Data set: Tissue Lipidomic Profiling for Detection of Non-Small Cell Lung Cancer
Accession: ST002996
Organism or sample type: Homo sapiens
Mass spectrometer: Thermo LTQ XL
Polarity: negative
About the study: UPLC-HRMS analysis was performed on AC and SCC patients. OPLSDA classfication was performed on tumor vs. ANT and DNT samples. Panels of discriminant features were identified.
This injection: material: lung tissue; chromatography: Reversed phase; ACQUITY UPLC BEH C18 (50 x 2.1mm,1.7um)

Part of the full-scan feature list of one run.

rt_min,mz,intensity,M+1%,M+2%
14.14,1195.8475,5.6e4,-,-
14.16,848.6767,1.3e5,-,-
14.16,724.6482,6.4e4,-,-
14.16,239.0580,5.4e4,-,-
14.16,154.9975,5.3e4,-,-
14.18,762.5274,8.1e5,46,10
14.18,729.6373,1.9e5,53,-
14.18,958.7279,1.0e5,43,-
14.18,924.7098,7.6e4,-,-
14.18,340.1298,7.5e4,-,-
14.18,794.5984,7.3e4,-,-
14.18,200.0458,7.1e4,-,-
14.18,843.6681,6.4e4,-,-
14.18,198.0301,5.6e4,-,-
14.20,279.0891,6.6e5,-,-
14.20,710.6298,3.6e5,-,-
14.20,810.6385,3.1e5,62,-
14.20,727.6212,2.5e5,37,-
14.20,784.6231,2.2e5,57,-
14.20,189.0073,2.1e5,-,-
14.20,778.6183,2.0e5,47,-
14.20,700.6013,2.0e5,70,-
14.20,186.0300,1.2e5,-,-
14.20,794.5532,1.1e5,53,-
14.20,147.0300,8.7e4,-,-
14.20,229.0249,8.3e4,-,-
14.20,311.1688,7.7e4,-,-
14.20,1194.8453,6.2e4,-,-
14.22,341.1262,2.6e5,-,-
14.22,278.0928,1.7e5,-,-
14.22,814.6335,1.0e5,-,-
14.22,1057.7483,8.8e4,82,-
14.22,792.5377,8.8e4,-,-
14.22,1031.7341,7.7e4,-,-
14.22,207.0304,6.0e4,-,-
14.22,817.6470,5.4e4,-,-
14.24,181.0622,9.6e4,-,-
14.24,713.5762,6.0e4,-,-
14.26,976.7385,5.0e5,57,-
14.26,870.7045,2.9e5,45,-
